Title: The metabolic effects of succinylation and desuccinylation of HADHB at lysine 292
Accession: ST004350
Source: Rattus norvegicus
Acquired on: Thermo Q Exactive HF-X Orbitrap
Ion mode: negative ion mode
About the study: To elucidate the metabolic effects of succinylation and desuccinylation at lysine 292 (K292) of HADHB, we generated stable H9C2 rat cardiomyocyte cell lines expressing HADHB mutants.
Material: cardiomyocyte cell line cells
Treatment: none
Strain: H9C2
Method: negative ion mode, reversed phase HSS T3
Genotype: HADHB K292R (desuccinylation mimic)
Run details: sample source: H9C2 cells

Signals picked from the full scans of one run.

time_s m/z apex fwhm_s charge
48 180.066 3.2e6 3 -
48 388.014 3.1e6 3 -
48 279.039 2.3e6 7 -
48 144.966 2.0e6 3 -
48 346.055 1.4e6 3 -
49 466.724 3.9e6 9 -
49 408.766 3.2e6 10 -
49 432.807 2.5e6 4 -
49 582.638 2.5e6 3 -
49 209.021 2.1e6 5 -
49 296.887 1.9e6 8 -
49 352.848 1.6e6 7 -
49 258.931 5.1e6 6 -
49 137.130 4.8e6 4 -
49 372.850 4.4e6 5 -
49 316.872 3.7e6 6 -
49 223.019 3.5e6 3 -
49 490.764 2.9e6 6 -
49 294.889 2.8e6 7 -
49 200.972 2.5e6 4 -
49 318.887 2.4e6 5 -
49 430.809 2.4e6 5 -
49 492.759 2.0e6 5 -
49 226.004 2.0e6 3 -
49 548.723 2.0e6 3 -
49 318.867 1.9e6 8 -
49 376.847 1.6e6 5 -
49 130.050 1.6e6 18 -
49 354.802 1.3e6 8 -
50 258.914 4.8e6 5 -
50 374.850 4.4e6 6 -
50 171.027 4.3e6 5 -
50 92.920 2.9e6 2 -
50 338.937 2.5e6 5 -
50 280.978 2.4e6 4 -
50 260.976 2.4e6 5 -
50 204.941 2.3e6 6 -
50 239.077 1.9e6 6 -
50 356.823 1.8e6 8 -
50 264.897 1.6e6 7 -
50 286.944 1.6e6 4 -
50 396.894 1.5e6 4 -
50 400.749 1.4e6 7 -
51 514.646 3.2e6 5 -
51 452.756 2.0e6 17 -
51 499.675 1.9e6 7 -
51 262.900 1.7e6 6 -
51 608.678 1.6e6 7 -
51 134.046 1.5e6 11 -
51 210.830 1.4e6 6 -
51 522.683 1.4e6 7 -
51 75.008 1.2e6 8 -
51 348.771 1.2e6 5 -
51 398.754 1.1e6 5 -
52 584.620 4.6e6 6 -
52 566.625 2.2e6 13 -
52 572.602 2.1e6 7 -
52 527.970 2.1e6 12 -
52 557.633 1.9e6 8 -
52 322.856 1.8e6 5 -
52 187.001 1.1e6 3 -
52 483.672 1.0e6 4 -
53 762.492 2.0e6 5 -
53 310.798 1.5e6 8 -
53 400.723 1.5e6 5 -
53 580.598 9.9e5 6 -
53 96.986 4.2e6 17 -
53 644.578 3.1e6 12 -
53 588.609 2.7e6 4 -
53 497.679 2.2e6 6 -
53 545.624 2.2e6 6 -
53 527.657 1.8e6 8 -
53 603.584 1.8e6 6 -
53 820.446 1.8e6 5 -
53 678.513 1.7e6 5 -
53 457.683 1.6e6 4 -
53 555.638 1.5e6 5 -
53 574.607 1.3e6 5 -
53 92.938 1.1e6 7 -
53 296.869 1.1e6 17 -
53 534.648 1.1e6 5 -
53 133.050 7.7e5 5 -
54 117.018 4.4e6 9 -
54 516.643 2.1e6 5 -
54 581.591 1.7e6 7 -
54 551.611 1.6e6 5 -
54 520.643 1.5e6 6 -
54 622.591 1.4e6 5 -
54 593.601 1.2e6 5 -
54 124.001 1.0e6 4 -
55 590.654 1.6e6 10 -
55 588.664 1.3e6 6 -
55 503.632 1.1e6 4 -
55 79.956 1.1e6 5 -
56 101.023 5.4e6 13 -
56 171.102 3.2e6 10 -
57 183.962 4.2e6 5 -
57 255.232 4.0e6 3 -
57 353.009 3.6e6 5 -
57 242.080 3.4e6 4 -
57 115.039 3.4e6 5 -
57 140.011 2.8e6 4 -
57 103.039 2.8e6 5 -
57 179.055 2.8e6 7 -
57 355.004 2.4e6 5 -
57 112.051 2.1e6 10 -
57 355.842 1.8e6 5 -
57 181.037 1.6e6 3 -
57 113.023 1.3e6 10 -
57 188.020 1.2e6 3 -
58 280.035 5.6e6 4 -
58 221.984 4.7e6 4 -
58 218.103 4.6e6 5 -
58 126.002 4.1e6 5 -
58 415.007 3.9e6 4 -
58 79.956 3.1e6 2 -
58 158.845 3.1e6 4 -
58 214.047 2.3e6 5 -
58 220.031 2.3e6 6 -
58 359.882 2.2e6 4 -
58 301.924 2.2e6 4 -
58 131.034 2.2e6 6 -
58 217.049 1.9e6 3 -
58 154.027 1.6e6 4 -
59 390.802 6.0e6 11 -
59 256.059 4.8e6 6 -
59 287.986 3.2e6 4 -
59 363.924 2.9e6 4 -
59 166.038 2.9e6 5 -
59 199.019 2.7e6 15 -
59 170.833 2.5e6 3 -
59 174.839 2.4e6 10 -
59 477.009 2.4e6 4 -
59 512.757 2.3e6 6 -
59 172.842 2.1e6 9 -
59 251.989 2.0e6 5 -
59 421.882 1.9e6 3 -
59 166.832 1.6e6 6 -
59 350.787 1.6e6 4 -
59 406.777 1.4e6 9 -
59 345.946 1.3e6 3 -
59 165.040 1.3e6 7 -
59 250.859 5.3e6 10 -
59 248.862 4.8e6 9 -
59 452.804 4.1e6 10 -
59 410.818 2.4e6 5 -
59 385.962 2.0e6 4 -
59 218.932 1.9e6 5 -
59 480.113 1.7e6 6 -
59 476.782 1.3e6 8 -
60 153.868 3.9e6 11 -
60 232.901 3.4e6 10 -
60 318.876 3.0e6 5 -
60 256.876 2.9e6 9 -
60 514.801 2.6e6 9 -
60 254.902 2.5e6 8 -
60 310.864 2.2e6 9 -
60 478.828 1.8e6 5 -
60 258.055 1.8e6 6 -
60 312.860 1.8e6 7 -
60 145.050 1.4e6 17 -
60 350.816 1.4e6 8 -
60 278.858 1.3e6 5 -
60 212.874 1.2e6 11 -
60 112.895 1.0e6 7 -
61 170.901 5.0e6 9 -
61 290.861 2.6e6 9 -
61 352.860 2.4e6 5 -
61 394.797 1.9e6 10 -
61 416.828 1.5e6 8 -
61 696.765 1.2e6 3 -
61 230.858 1.1e6 8 -
61 222.842 8.5e5 6 -
62 302.065 1.9e6 15 -
62 195.006 8.8e5 5 -
62 336.840 1.5e6 8 -
62 128.977 1.5e6 8 -
62 326.758 1.1e6 5 -
62 348.772 9.9e5 7 -
63 228.861 1.6e6 8 -
63 356.824 8.4e5 4 -
64 110.984 4.4e6 14 -
64 201.801 2.7e6 10 -
65 152.871 1.0e6 7 -
65 229.048 2.1e6 5 -
65 257.810 1.3e6 8 -
65 187.096 1.2e6 5 -
65 285.421 1.0e6 5 -
66 281.054 2.2e6 6 -
66 154.868 1.4e6 8 -
66 192.033 1.3e6 8 -
67 554.821 5.5e6 3 -
67 115.003 4.0e6 13 -
67 576.802 3.6e6 5 -
67 80.962 2.0e6 8 -
67 96.718 2.0e6 17 -
67 159.965 1.8e6 9 -
67 97.219 1.7e6 11 -
68 292.922 5.7e6 8 -
68 156.990 4.4e6 55 -
68 240.976 4.0e6 9 -
68 252.490 4.0e6 6 -
68 532.842 3.8e6 5 -
68 259.021 3.3e6 6 -
68 210.028 2.8e6 5 -
68 184.019 2.5e6 5 -
68 316.420 2.3e6 9 -
68 273.037 1.7e6 7 -
68 136.891 4.0e6 6 -
68 168.990 3.7e6 3 -
68 482.960 2.8e6 10 -
68 341.039 2.2e6 4 -
68 588.074 1.3e6 3 -
69 111.019 6.0e6 55 -
69 338.987 5.9e6 4 -
69 76.518 5.7e6 4 -
69 362.050 5.5e6 4 -
69 147.029 5.4e6 5 -
69 111.007 4.8e6 4 -
69 481.976 4.6e6 5 -
69 545.981 4.4e6 6 -
69 524.004 4.3e6 4 -
69 386.032 3.9e6 6 -
69 709.119 3.8e6 3 -
69 166.017 3.8e6 4 -
69 114.932 3.8e6 8 -
69 189.034 3.7e6 6 -
69 353.003 3.6e6 4 -
69 174.040 3.3e6 5 -
69 643.964 3.2e6 4 -
69 126.997 2.8e6 5 -
69 76.521 2.8e6 4 -
69 154.918 2.7e6 28 -
69 288.066 2.6e6 3 -
69 782.062 2.6e6 3 -
69 110.975 2.5e6 6 -
69 196.894 2.0e6 8 -
69 196.950 1.9e6 17 -
69 112.014 1.9e6 5 -
69 166.050 1.4e6 7 -
70 243.062 6.0e6 6 -
70 308.978 3.3e6 5 -
70 208.028 3.1e6 7 -
70 257.043 2.5e6 4 -
70 289.067 2.4e6 4 -
70 308.099 2.3e6 10 -
70 166.008 2.2e6 4 -
70 112.039 2.1e6 8 -
70 132.951 1.5e6 7 -
70 483.980 1.1e6 14 -
71 633.129 4.5e6 6 -
71 448.013 4.2e6 7 -
71 281.036 3.7e6 7 -
71 160.060 3.3e6 8 -
71 567.967 2.6e6 4 -
71 300.026 2.0e6 5 -
71 118.029 3.6e6 4 -
71 238.025 2.0e6 4 -
71 247.994 1.7e6 5 -
72 288.006 4.3e6 6 -
72 228.002 2.8e6 4 -
72 185.993 2.0e6 6 -
72 270.845 1.8e6 7 -
72 140.011 1.3e6 43 -
72 158.925 1.3e6 5 -
72 156.916 1.1e6 5 -
73 136.124 5.1e6 5 -
73 235.107 4.1e6 7 -
73 332.845 3.4e6 7 -
73 221.067 2.8e6 179 -
73 334.841 2.5e6 8 -
73 190.071 1.9e6 6 -
73 96.921 1.8e6 8 -
73 131.084 1.8e6 6 -
73 272.842 1.6e6 7 -
73 173.107 1.5e6 4 -
73 218.066 1.4e6 5 -
73 96.981 1.3e6 6 -
74 214.883 2.9e6 9 -
74 257.089 2.4e6 5 -
74 136.917 1.1e6 16 -
74 197.086 1.0e6 10 -
74 110.024 7.6e5 76 -
74 228.063 4.4e6 8 -
74 188.045 4.2e6 13 -
74 195.089 3.5e6 5 -
74 164.835 2.1e6 8 -
74 290.207 2.0e6 4 -
74 102.055 1.9e6 8 -
74 452.803 1.6e6 6 -
74 146.982 1.5e6 10 -
74 643.955 1.4e6 6 -
74 267.073 1.4e6 7 -
74 321.122 1.4e6 4 -
74 149.046 1.3e6 50 -
74 232.901 1.2e6 12 -
74 392.800 1.0e6 11 -
74 170.901 1.0e6 4 -
74 306.054 9.3e5 5 -
74 205.035 7.7e5 9 -
75 587.026 1.1e6 22 -
76 448.004 2.6e6 13 -
76 102.027 1.3e6 103 -
76 137.027 1.2e6 3 -
76 443.018 1.1e6 4 -
76 84.008 1.0e6 4 -
76 263.043 9.1e5 6 -
76 656.874 8.5e5 11 -
77 104.034 1.6e6 40 -
77 113.019 8.8e5 5 -
77 665.940 8.5e5 10 -
77 155.045 6.5e5 18 -
77 208.982 1.5e6 7 -
77 315.003 1.3e6 4 -
77 576.906 1.2e6 30 -
77 338.066 1.2e6 6 -
77 153.868 1.1e6 5 -
77 148.979 6.7e5 3 -
78 289.009 4.7e6 10 2
78 579.025 3.7e6 9 -
78 558.901 1.8e6 34 -
78 89.030 1.4e6 6 -
78 588.074 1.1e6 8 -
78 106.980 8.9e5 26 -
78 330.800 6.3e5 17 -
79 350.108 1.7e6 3 -
79 152.883 7.1e5 19 -
79 173.117 5.7e5 5 -
80 246.016 4.8e6 5 -
80 85.028 1.1e6 46 -
80 250.047 4.7e6 13 -
80 643.114 1.8e6 8 -
80 256.876 6.7e5 8 -
80 318.511 6.6e5 5 -
80 239.063 4.5e5 8 -
81 212.089 3.3e6 13 -
81 125.035 1.6e6 12 -
81 321.122 1.3e6 5 -
81 192.033 7.6e5 22 -
81 332.050 7.3e5 5 -
81 295.049 5.1e5 5 -
82 218.103 4.9e6 17 1
82 224.108 2.8e6 7 -
82 195.033 6.3e5 9 -
82 390.803 6.1e5 15 -
82 407.963 5.2e5 5 -
83 219.133 2.6e6 8 -
83 219.076 2.2e6 6 -
83 450.234 1.2e6 4 -
83 174.022 9.6e5 10 -
83 225.112 8.2e5 5 -
83 370.006 6.0e5 8 -
83 97.219 5.9e5 8 -
83 207.051 4.3e5 4 -
83 234.869 6.9e5 24 -
83 308.005 6.8e5 7 -
83 154.050 6.2e5 21 -
83 213.185 6.0e5 4 -
83 254.902 4.3e5 8 -
83 111.044 4.1e5 6 -
84 96.719 5.8e5 4 -
84 272.000 5.2e5 8 -
84 151.039 4.6e5 5 -
84 156.932 4.4e5 7 -
85 182.045 6.2e5 6 -
85 320.093 5.7e5 7 -
85 135.049 4.9e5 22 -
86 209.060 1.0e6 14 -
86 208.930 7.2e5 13 -
86 185.043 6.0e5 8 -
86 108.019 5.0e5 3 -
86 222.999 4.4e5 6 -
86 153.021 4.4e5 13 -
87 99.019 9.6e5 33 -
87 162.893 7.6e5 31 -
87 156.066 7.4e5 56 -
87 107.024 6.9e5 16 -
87 144.029 6.7e5 35 -
87 92.010 6.5e5 14 -
87 377.032 6.1e5 16 -
87 283.068 5.7e5 4 -
87 110.984 5.6e5 22 -
87 358.863 5.1e5 9 -
87 158.925 4.4e5 4 -
88 282.957 1.3e6 18 -
88 160.043 1.2e6 10 -
89 260.976 2.0e6 19 -
89 178.962 1.6e6 21 -
89 298.930 1.3e6 17 -
89 305.022 1.3e6 21 -
89 203.049 1.1e6 10 -
89 197.807 9.3e5 27 -
89 364.959 6.0e5 7 -
89 225.062 5.3e5 16 -
89 463.112 1.4e6 10 -
89 258.913 1.1e6 10 -
89 195.810 1.1e6 15 -
89 416.824 5.4e5 9 -
89 155.865 5.0e5 13 -
89 89.043 4.7e5 11 -
